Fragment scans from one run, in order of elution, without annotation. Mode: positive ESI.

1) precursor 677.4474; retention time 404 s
[132.981,262],
[329.106,287],
[382.019,256],
[391.180,243],
[560.089,256],
[571.342,431],
[607.410,356],
[624.397,281],
[675.335,243],
[677.441,999]

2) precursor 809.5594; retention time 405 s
[234.096,210],
[326.885,189],
[341.159,176],
[392.318,189],
[491.166,193],
[588.622,201],
[601.298,176],
[608.013,167],
[698.991,163],
[809.563,999]

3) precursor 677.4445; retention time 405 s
[140.065,731],
[212.950,785],
[218.128,749],
[287.128,820],
[341.229,910],
[380.899,785],
[412.165,945],
[473.221,928],
[540.272,999],
[663.460,785]

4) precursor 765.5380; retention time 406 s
[259.166,95],
[301.143,97],
[339.103,97],
[388.158,110],
[509.719,97],
[558.098,102],
[563.245,93],
[599.147,108],
[762.591,104],
[765.528,999]

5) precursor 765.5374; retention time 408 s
[310.923,148],
[332.233,136],
[350.881,158],
[386.169,152],
[409.180,145],
[480.352,155],
[523.344,127],
[553.771,130],
[645.556,139],
[765.531,999]

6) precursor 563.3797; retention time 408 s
[119.081,287],
[225.114,280],
[305.187,308],
[305.239,322],
[306.169,287],
[369.181,301],
[380.262,342],
[468.332,301],
[523.385,287],
[563.376,999]

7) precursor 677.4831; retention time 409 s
[133.995,38],
[150.053,38],
[249.177,51],
[358.102,42],
[358.200,45],
[372.739,39],
[432.079,43],
[495.281,37],
[562.820,37],
[677.479,999]

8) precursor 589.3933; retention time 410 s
[93.071,338],
[184.897,424],
[253.117,331],
[279.227,338],
[301.150,323],
[329.727,316],
[466.262,453],
[470.795,352],
[539.291,331],
[589.391,999]

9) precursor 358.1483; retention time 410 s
[153.067,271],
[180.081,563],
[208.076,503],
[226.085,357],
[227.092,361],
[236.070,687],
[254.080,999],
[270.057,221],
[288.068,754],
[316.099,931]

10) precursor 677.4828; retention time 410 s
[217.073,41],
[327.677,34],
[357.274,43],
[360.952,39],
[442.467,37],
[481.265,47],
[506.552,36],
[541.586,35],
[608.155,37],
[677.480,999]

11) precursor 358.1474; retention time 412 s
[152.063,264],
[153.067,486],
[180.079,638],
[182.099,281],
[208.072,735],
[226.085,547],
[236.069,530],
[254.079,999],
[288.068,534],
[316.099,518]

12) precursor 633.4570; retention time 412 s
[156.180,39],
[234.153,35],
[262.138,48],
[286.986,36],
[417.215,40],
[437.240,48],
[441.153,36],
[593.795,41],
[611.581,39],
[633.454,999]

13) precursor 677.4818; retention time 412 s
[311.289,109],
[338.367,123],
[374.307,132],
[390.861,114],
[437.187,109],
[529.880,109],
[549.317,102],
[671.507,102],
[675.718,105],
[677.476,999]

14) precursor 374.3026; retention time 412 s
[121.046,623],
[133.071,999],
[157.931,419],
[169.087,505],
[174.892,440],
[191.172,516],
[226.158,408],
[263.151,419],
[288.309,430],
[324.274,623]

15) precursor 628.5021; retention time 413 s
[102.097,891],
[133.083,999],
[177.113,648],
[195.122,635],
[201.829,810],
[212.094,661],
[275.101,635],
[410.953,635],
[466.224,635],
[626.597,864]

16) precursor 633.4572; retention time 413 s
[107.966,32],
[117.100,45],
[345.970,32],
[347.281,32],
[437.236,71],
[443.171,37],
[473.043,43],
[543.023,39],
[564.451,32],
[633.455,999]

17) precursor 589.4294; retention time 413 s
[119.086,50],
[209.129,45],
[212.810,53],
[241.783,52],
[262.841,48],
[513.943,44],
[570.301,44],
[587.353,44],
[587.831,46],
[589.428,999]

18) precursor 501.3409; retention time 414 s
[233.104,267],
[285.239,242],
[301.153,307],
[324.228,242],
[327.195,242],
[355.219,257],
[403.227,277],
[472.394,228],
[499.350,321],
[501.338,999]

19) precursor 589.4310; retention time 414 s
[143.180,29],
[148.116,27],
[248.989,26],
[267.043,31],
[349.187,32],
[393.201,29],
[413.342,27],
[564.143,28],
[587.030,38],
[589.426,999]

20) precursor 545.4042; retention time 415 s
[123.109,89],
[204.055,91],
[219.172,159],
[235.224,101],
[275.207,113],
[299.994,111],
[349.187,141],
[372.197,115],
[528.347,93],
[545.398,999]

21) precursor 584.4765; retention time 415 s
[102.089,364],
[113.875,324],
[117.094,317],
[177.122,466],
[219.119,324],
[226.955,310],
[311.287,425],
[341.240,317],
[368.343,999],
[408.794,364]

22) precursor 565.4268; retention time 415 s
[147.115,436],
[234.827,545],
[246.795,409],
[281.133,390],
[294.784,418],
[315.171,418],
[318.778,472],
[563.378,999],
[563.445,390],
[565.422,545]

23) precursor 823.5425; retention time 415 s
[78.956,277],
[151.037,239],
[170.964,212],
[173.118,228],
[404.851,233],
[529.487,201],
[536.642,217],
[643.748,315],
[721.791,271],
[823.543,999]

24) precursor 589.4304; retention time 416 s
[128.952,138],
[250.171,147],
[296.845,138],
[329.897,141],
[343.047,144],
[365.261,204],
[515.415,135],
[535.195,135],
[559.727,150],
[589.426,999]

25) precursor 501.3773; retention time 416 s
[121.106,61],
[216.165,65],
[355.918,64],
[382.669,62],
[401.347,67],
[425.485,74],
[452.306,65],
[495.485,83],
[499.421,62],
[501.378,999]

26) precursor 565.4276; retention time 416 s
[158.958,286],
[223.124,229],
[271.039,239],
[346.781,213],
[370.790,213],
[391.208,229],
[525.424,270],
[562.863,328],
[563.380,999],
[563.849,219]

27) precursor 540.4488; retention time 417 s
[133.055,494],
[133.086,999],
[163.159,536],
[177.114,610],
[178.119,620],
[189.124,473],
[224.882,505],
[271.866,589],
[352.251,620],
[370.663,547]

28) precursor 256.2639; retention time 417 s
[102.087,999],
[154.063,431],
[172.100,470],
[174.964,431],
[186.085,431],
[186.183,715],
[197.106,490],
[211.127,490],
[224.109,451],
[252.057,500]

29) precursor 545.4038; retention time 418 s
[135.002,69],
[143.001,77],
[149.108,81],
[288.167,84],
[320.957,80],
[346.807,63],
[367.325,67],
[430.235,69],
[464.133,72],
[545.399,999]

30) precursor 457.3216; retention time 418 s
[137.133,633],
[188.140,619],
[223.124,605],
[258.052,661],
[269.051,605],
[279.203,591],
[291.121,690],
[319.148,619],
[347.222,999],
[353.297,704]

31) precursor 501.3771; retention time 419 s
[163.144,41],
[300.190,62],
[305.152,41],
[351.814,44],
[366.109,42],
[425.098,51],
[460.248,44],
[484.436,66],
[489.200,45],
[501.374,999]

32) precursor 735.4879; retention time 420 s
[168.139,324],
[305.243,298],
[337.101,344],
[340.123,318],
[341.320,298],
[343.781,291],
[516.943,284],
[679.432,298],
[690.486,337],
[735.491,999]

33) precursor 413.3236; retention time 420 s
[105.067,142],
[128.047,117],
[134.098,111],
[161.134,134],
[169.054,136],
[180.873,114],
[212.062,117],
[217.109,147],
[411.397,122],
[413.320,999]

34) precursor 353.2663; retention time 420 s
[54.043,527],
[115.030,999],
[141.003,670],
[147.114,516],
[150.084,582],
[169.029,648],
[226.982,659],
[230.114,878],
[241.873,527],
[276.221,527]

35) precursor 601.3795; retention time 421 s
[83.108,749],
[102.946,932],
[116.077,932],
[123.111,999],
[163.108,782],
[223.740,916],
[331.207,816],
[360.192,982],
[390.247,849],
[433.963,766]

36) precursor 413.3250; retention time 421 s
[133.098,87],
[143.001,87],
[185.117,72],
[196.886,87],
[267.157,93],
[285.901,68],
[308.031,86],
[362.398,72],
[387.269,75],
[413.322,999]

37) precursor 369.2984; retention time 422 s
[161.136,255],
[190.899,310],
[219.205,248],
[234.059,393],
[242.186,317],
[273.782,338],
[324.156,248],
[331.178,282],
[354.241,269],
[369.293,999]

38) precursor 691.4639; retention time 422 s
[149.055,310],
[165.161,275],
[225.177,362],
[316.919,269],
[331.182,263],
[353.170,269],
[475.293,263],
[529.253,280],
[641.431,269],
[691.457,999]

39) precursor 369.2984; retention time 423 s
[48.008,250],
[128.826,250],
[169.095,296],
[243.886,486],
[247.139,256],
[250.971,296],
[261.211,289],
[350.203,309],
[364.869,256],
[369.294,999]

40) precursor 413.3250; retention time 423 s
[119.086,114],
[135.002,106],
[163.135,106],
[276.096,97],
[283.229,111],
[285.959,109],
[295.221,165],
[311.036,126],
[369.224,109],
[413.324,999]

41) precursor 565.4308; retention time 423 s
[109.096,427],
[149.057,427],
[187.134,398],
[361.330,398],
[381.358,466],
[399.232,398],
[427.207,417],
[522.271,407],
[526.441,456],
[563.368,999]

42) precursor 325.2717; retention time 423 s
[45.962,691],
[164.073,720],
[175.135,691],
[183.089,793],
[185.118,999],
[192.868,808],
[199.132,646],
[212.142,881],
[222.067,749],
[325.275,646]

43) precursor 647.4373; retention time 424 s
[185.109,171],
[225.103,219],
[245.081,219],
[245.109,166],
[301.150,205],
[309.994,181],
[369.205,219],
[424.262,185],
[549.457,233],
[647.435,999]

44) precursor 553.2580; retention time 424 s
[274.201,145],
[281.069,91],
[313.178,184],
[314.193,88],
[419.175,172],
[420.197,97],
[441.814,94],
[551.299,114],
[551.342,105],
[553.256,999]

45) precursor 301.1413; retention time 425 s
[172.103,355],
[174.143,369],
[176.105,290],
[177.021,290],
[184.111,355],
[212.243,348],
[214.160,319],
[241.134,311],
[251.858,290],
[299.259,999]

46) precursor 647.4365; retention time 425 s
[106.073,876],
[274.214,911],
[301.115,859],
[322.903,999],
[347.111,859],
[388.155,806],
[439.174,859],
[464.807,788],
[472.165,964],
[548.319,964]

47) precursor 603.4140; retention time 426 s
[169.023,927],
[218.995,745],
[220.938,999],
[226.946,727],
[251.157,854],
[313.262,945],
[447.223,745],
[453.174,727],
[601.388,927],
[601.605,727]

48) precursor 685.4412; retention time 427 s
[199.089,276],
[323.142,296],
[348.967,309],
[352.101,315],
[385.274,283],
[458.810,335],
[510.803,283],
[519.304,322],
[667.177,309],
[685.445,999]

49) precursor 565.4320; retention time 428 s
[228.926,343],
[286.173,410],
[312.322,403],
[318.936,320],
[419.275,343],
[420.237,343],
[523.398,403],
[525.418,320],
[563.377,999],
[563.453,373]

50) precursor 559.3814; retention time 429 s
[123.111,814],
[182.091,833],
[252.193,999],
[307.145,814],
[435.657,740],
[453.373,851],
[521.388,888],
[535.982,944],
[556.849,962],
[557.486,907]

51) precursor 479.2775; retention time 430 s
[109.100,391],
[154.073,433],
[197.092,412],
[205.196,474],
[217.202,484],
[234.074,371],
[243.066,371],
[257.224,474],
[422.198,391],
[479.275,999]

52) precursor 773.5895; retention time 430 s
[108.088,258],
[173.081,215],
[219.172,999],
[330.132,233],
[347.233,207],
[367.195,220],
[400.190,448],
[480.282,207],
[771.496,319],
[773.578,431]

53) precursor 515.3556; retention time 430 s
[116.984,511],
[120.002,749],
[160.972,568],
[271.259,545],
[296.155,636],
[345.229,692],
[346.002,545],
[375.267,511],
[415.213,545],
[513.401,999]

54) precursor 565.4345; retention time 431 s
[170.018,371],
[235.135,407],
[258.196,354],
[355.207,371],
[363.254,362],
[441.258,345],
[459.266,389],
[469.314,362],
[527.303,389],
[563.374,999]

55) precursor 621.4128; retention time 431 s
[117.091,621],
[205.151,634],
[233.119,597],
[311.295,487],
[313.180,779],
[456.098,512],
[553.373,548],
[579.458,536],
[619.398,950],
[621.415,999]

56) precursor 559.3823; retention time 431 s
[129.995,521],
[184.894,510],
[297.115,627],
[314.164,425],
[316.196,383],
[320.821,436],
[374.755,414],
[499.182,425],
[519.353,393],
[559.374,999]

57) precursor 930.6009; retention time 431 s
[296.127,39],
[338.173,69],
[358.145,174],
[359.146,41],
[400.191,999],
[401.195,264],
[402.193,60]

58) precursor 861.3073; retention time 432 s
[296.126,575],
[297.128,122],
[338.172,999],
[339.174,239],
[400.096,69],
[400.191,71],
[418.104,166],
[420.101,75],
[462.113,111],
[480.124,173]

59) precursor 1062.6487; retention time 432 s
[228.859,48],
[241.130,56],
[252.094,45],
[338.175,86],
[358.151,134],
[400.189,999],
[401.193,235],
[402.189,58],
[422.182,74],
[553.399,59]

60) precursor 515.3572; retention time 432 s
[151.144,194],
[158.968,253],
[184.881,167],
[205.196,208],
[310.200,217],
[337.799,172],
[395.324,208],
[457.220,181],
[460.255,194],
[515.354,999]

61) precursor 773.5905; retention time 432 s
[219.176,999],
[220.181,333],
[255.277,234],
[338.171,242],
[358.145,563],
[400.188,769],
[401.231,234],
[496.331,218],
[771.492,234],
[773.590,829]

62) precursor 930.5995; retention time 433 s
[296.126,77],
[338.174,57],
[339.174,38],
[358.146,166],
[359.149,30],
[400.192,999],
[401.196,343],
[402.192,92]

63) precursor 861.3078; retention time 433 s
[296.128,566],
[338.171,999],
[339.176,189],
[400.192,543],
[401.191,176],
[419.124,199],
[420.109,195],
[463.126,176],
[480.131,308],
[490.121,250]

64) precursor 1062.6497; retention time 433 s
[104.998,57],
[296.126,115],
[329.095,52],
[338.168,131],
[345.200,92],
[358.151,76],
[400.190,999],
[401.189,281],
[402.194,110],
[553.391,62]

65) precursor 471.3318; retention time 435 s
[136.119,300],
[140.140,300],
[160.004,300],
[187.145,250],
[339.777,262],
[425.316,312],
[431.074,262],
[457.340,250],
[467.449,269],
[471.332,999]

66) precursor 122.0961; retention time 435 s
[106.066,999],
[107.068,466],
[108.063,211],
[120.078,422],
[122.094,566]

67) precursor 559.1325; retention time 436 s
[107.041,620],
[157.102,594],
[265.121,569],
[287.023,632],
[341.173,670],
[411.357,645],
[416.240,594],
[490.319,607],
[491.483,683],
[559.127,999]

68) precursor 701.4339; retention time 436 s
[90.978,758],
[204.092,774],
[207.206,725],
[381.734,774],
[458.818,741],
[540.341,886],
[634.458,838],
[645.362,935],
[698.354,999],
[699.488,758]

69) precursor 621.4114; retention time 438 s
[94.064,348],
[99.859,340],
[228.959,370],
[288.955,348],
[313.181,503],
[407.226,355],
[475.301,429],
[577.434,363],
[619.438,836],
[621.415,999]

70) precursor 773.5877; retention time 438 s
[125.986,237],
[133.082,321],
[163.103,273],
[216.162,237],
[219.172,999],
[220.175,373],
[251.182,263],
[295.095,258],
[771.581,394],
[773.580,804]

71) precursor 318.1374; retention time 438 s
[114.010,999],
[133.100,229],
[134.102,155],
[135.101,170],
[141.021,728],
[142.031,244],
[143.019,261],
[161.095,305],
[178.113,217],
[193.087,145]

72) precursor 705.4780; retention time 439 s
[119.055,169],
[133.089,206],
[158.961,165],
[176.156,198],
[271.216,202],
[313.170,283],
[323.053,209],
[384.977,180],
[702.417,165],
[705.476,999]

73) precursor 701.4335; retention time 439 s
[158.965,293],
[206.116,190],
[226.943,209],
[259.172,195],
[305.236,190],
[347.304,200],
[382.174,209],
[459.893,246],
[646.361,288],
[701.427,999]

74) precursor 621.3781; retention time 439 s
[104.104,466],
[252.917,417],
[313.175,446],
[340.356,417],
[487.327,456],
[553.401,524],
[579.473,437],
[617.438,427],
[618.440,475],
[619.401,999]

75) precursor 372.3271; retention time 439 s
[116.971,411],
[133.101,322],
[184.886,322],
[203.132,298],
[298.187,435],
[301.160,338],
[342.282,338],
[356.278,370],
[363.809,387],
[370.425,999]

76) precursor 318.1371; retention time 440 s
[116.982,314],
[141.020,999],
[142.025,296],
[148.074,308],
[156.085,389],
[161.097,487],
[163.107,321],
[178.120,592],
[219.107,314],
[234.077,333]

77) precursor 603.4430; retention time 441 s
[133.986,253],
[184.884,253],
[226.805,253],
[256.124,293],
[273.176,316],
[354.211,316],
[400.816,258],
[429.286,281],
[517.374,258],
[603.444,999]

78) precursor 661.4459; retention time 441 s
[288.245,214],
[331.874,210],
[340.130,218],
[345.244,190],
[502.987,198],
[546.279,210],
[551.332,262],
[607.383,337],
[658.889,186],
[661.442,999]

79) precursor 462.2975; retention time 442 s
[107.062,585],
[109.102,560],
[119.083,999],
[151.142,792],
[173.130,622],
[217.173,573],
[224.881,609],
[285.201,609],
[333.271,682],
[459.372,585]

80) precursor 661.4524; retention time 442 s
[245.923,221],
[296.076,229],
[359.935,225],
[383.155,242],
[439.202,324],
[475.184,208],
[495.302,221],
[519.272,294],
[551.320,385],
[661.453,999]

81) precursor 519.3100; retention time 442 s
[146.097,133],
[186.883,141],
[196.115,141],
[206.110,126],
[243.134,175],
[277.065,126],
[341.022,136],
[480.330,131],
[516.397,143],
[519.303,999]

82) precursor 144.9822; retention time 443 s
[94.946,55],
[103.932,296],
[103.954,999],
[105.954,406],
[121.966,461],
[123.965,329],
[131.962,472],
[132.069,494],
[133.954,527]

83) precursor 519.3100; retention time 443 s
[111.115,227],
[119.083,227],
[185.141,232],
[221.228,227],
[243.150,383],
[252.300,223],
[479.330,298],
[516.399,308],
[517.365,289],
[519.307,999]

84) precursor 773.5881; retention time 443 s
[163.107,128],
[219.173,999],
[220.179,143],
[249.122,98],
[305.194,59],
[349.090,58],
[439.257,61],
[511.354,80],
[771.563,96],
[773.578,738]

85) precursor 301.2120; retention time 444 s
[72.890,526],
[163.135,526],
[184.116,559],
[204.809,548],
[212.149,999],
[212.236,494],
[242.142,526],
[246.182,494],
[260.112,677],
[282.164,451]

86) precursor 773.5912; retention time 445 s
[203.145,164],
[219.172,991],
[220.177,311],
[249.130,130],
[305.192,112],
[453.287,134],
[496.300,264],
[771.444,117],
[771.573,127],
[773.582,999]

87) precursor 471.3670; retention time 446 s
[174.031,386],
[184.892,270],
[193.205,265],
[250.064,999],
[250.174,260],
[306.122,390],
[362.189,730],
[418.247,256],
[469.358,260],
[471.366,771]

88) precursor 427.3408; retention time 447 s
[109.102,270],
[161.139,145],
[211.098,139],
[218.086,161],
[240.109,153],
[252.879,125],
[318.139,128],
[407.290,125],
[424.352,134],
[427.334,999]

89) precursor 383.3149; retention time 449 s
[158.099,298],
[171.008,340],
[193.842,298],
[232.782,312],
[267.186,347],
[275.151,298],
[308.255,312],
[325.171,290],
[352.183,326],
[383.313,999]

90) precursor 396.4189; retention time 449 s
[123.118,268],
[133.096,284],
[143.084,284],
[212.140,289],
[217.097,279],
[232.072,311],
[296.124,780],
[358.144,366],
[383.186,273],
[396.417,999]

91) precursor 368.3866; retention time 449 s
[128.148,653],
[130.156,999],
[136.105,679],
[165.839,769],
[166.157,640],
[186.088,730],
[190.127,717],
[231.281,653],
[312.330,973],
[320.304,653]

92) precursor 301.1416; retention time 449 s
[91.053,560],
[117.961,439],
[173.005,456],
[200.108,405],
[212.143,491],
[219.196,431],
[230.155,947],
[246.180,999],
[285.114,413],
[299.211,879]

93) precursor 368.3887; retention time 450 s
[128.139,178],
[129.078,185],
[130.157,164],
[144.146,203],
[184.100,189],
[227.143,182],
[263.119,200],
[281.142,175],
[312.320,553],
[368.386,999]

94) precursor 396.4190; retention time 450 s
[95.086,192],
[206.087,188],
[265.014,188],
[278.110,258],
[296.130,391],
[322.127,203],
[340.137,192],
[340.391,195],
[358.141,387],
[396.420,999]

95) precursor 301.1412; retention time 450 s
[104.963,579],
[128.065,604],
[198.128,567],
[212.140,579],
[230.145,629],
[230.168,629],
[246.180,826],
[247.181,999],
[285.155,592],
[299.206,679]

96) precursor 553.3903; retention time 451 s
[89.039,396],
[133.068,389],
[240.089,404],
[245.146,404],
[256.841,380],
[331.837,396],
[550.633,595],
[551.367,999],
[551.475,531],
[551.638,468]

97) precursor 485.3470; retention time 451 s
[105.065,806],
[175.151,718],
[179.105,771],
[226.152,946],
[229.083,736],
[289.805,806],
[367.298,753],
[435.424,824],
[482.370,999],
[483.355,806]

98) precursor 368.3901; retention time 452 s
[137.101,263],
[189.160,229],
[198.133,259],
[203.174,283],
[213.136,393],
[280.209,224],
[284.294,253],
[307.152,249],
[313.344,323],
[368.385,999]

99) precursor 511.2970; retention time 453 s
[107.086,634],
[121.053,623],
[146.931,705],
[149.047,646],
[163.141,670],
[195.091,999],
[230.821,587],
[275.114,882],
[285.195,576],
[455.210,611]

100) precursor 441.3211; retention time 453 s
[161.063,854],
[161.135,836],
[162.991,836],
[191.177,927],
[196.107,836],
[213.167,799],
[359.173,981],
[383.327,962],
[386.306,999],
[396.469,890]

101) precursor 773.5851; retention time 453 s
[119.075,181],
[150.169,168],
[216.156,164],
[219.173,999],
[242.843,158],
[305.218,177],
[339.169,161],
[511.347,207],
[727.937,161],
[773.591,910]

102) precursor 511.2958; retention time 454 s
[110.025,222],
[122.098,222],
[199.083,205],
[203.177,222],
[229.153,278],
[275.116,594],
[375.175,209],
[481.271,218],
[509.362,218],
[511.295,999]

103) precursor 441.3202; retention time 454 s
[109.096,865],
[147.066,846],
[163.146,960],
[173.123,922],
[214.142,865],
[271.242,865],
[300.321,903],
[314.072,865],
[397.190,999],
[424.257,884]

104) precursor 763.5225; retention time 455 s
[226.958,285],
[315.241,290],
[318.146,301],
[320.240,296],
[406.346,301],
[439.199,290],
[480.270,301],
[607.875,301],
[649.532,279],
[763.518,999]

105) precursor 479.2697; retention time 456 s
[122.056,99],
[182.195,110],
[217.188,117],
[281.132,99],
[300.156,121],
[317.876,108],
[396.096,117],
[438.143,136],
[477.426,103],
[479.265,999]

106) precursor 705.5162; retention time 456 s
[214.160,149],
[247.126,163],
[255.151,152],
[262.112,133],
[301.184,128],
[312.885,136],
[342.281,136],
[512.829,149],
[646.372,210],
[705.508,999]

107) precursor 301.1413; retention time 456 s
[75.023,324],
[108.034,317],
[171.089,338],
[185.119,331],
[188.143,372],
[245.171,338],
[272.199,365],
[286.219,999],
[287.218,510],
[298.207,351]

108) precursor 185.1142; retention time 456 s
[92.054,444],
[98.956,341],
[116.056,427],
[116.971,307],
[130.065,299],
[146.057,324],
[155.059,452],
[157.077,307],
[158.096,393],
[170.081,999]

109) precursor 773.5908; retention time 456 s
[219.172,999],
[282.844,204],
[308.898,197],
[385.262,208],
[413.313,212],
[491.448,204],
[509.345,220],
[698.002,208],
[771.981,216],
[773.581,752]

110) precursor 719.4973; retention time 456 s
[113.062,108],
[317.110,88],
[346.225,92],
[362.106,106],
[507.982,106],
[551.333,90],
[575.269,106],
[576.306,88],
[676.908,92],
[719.488,999]

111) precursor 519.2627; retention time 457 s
[109.104,38],
[182.897,40],
[224.097,39],
[231.196,50],
[289.101,56],
[479.264,999],
[480.272,205],
[480.858,40],
[481.275,77],
[519.257,486]

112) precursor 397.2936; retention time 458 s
[114.098,230],
[147.951,250],
[162.907,279],
[197.114,461],
[250.122,283],
[267.033,245],
[296.124,999],
[300.092,250],
[358.140,456],
[378.258,235]

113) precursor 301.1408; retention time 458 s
[199.132,116],
[212.234,65],
[230.153,133],
[232.170,121],
[245.174,138],
[257.177,73],
[272.199,275],
[286.214,999],
[287.220,347],
[288.225,87]

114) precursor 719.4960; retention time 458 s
[281.837,298],
[335.933,335],
[440.936,323],
[514.146,292],
[519.255,788],
[520.269,472],
[671.430,298],
[684.948,360],
[695.307,304],
[719.493,999]

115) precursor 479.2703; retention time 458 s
[149.021,56],
[176.023,56],
[217.194,57],
[251.044,316],
[252.048,284],
[253.056,149],
[269.054,56],
[307.109,175],
[308.104,84],
[479.267,999]

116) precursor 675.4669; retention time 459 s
[199.121,254],
[338.334,264],
[400.741,231],
[439.946,226],
[519.263,254],
[520.257,330],
[672.127,221],
[672.978,264],
[673.128,311],
[675.462,999]

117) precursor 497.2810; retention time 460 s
[54.903,79],
[155.008,66],
[246.033,69],
[280.729,69],
[297.284,83],
[355.940,75],
[385.140,120],
[441.218,377],
[442.215,139],
[497.276,999]

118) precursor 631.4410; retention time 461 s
[109.100,135],
[153.062,175],
[170.119,144],
[227.036,149],
[356.065,201],
[391.286,141],
[519.259,138],
[547.830,144],
[585.430,166],
[631.432,999]

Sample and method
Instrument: maXis
Run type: standard
Dose: 10 µM
Extract: methanol
Data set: NIH Pharmacologically Active Library
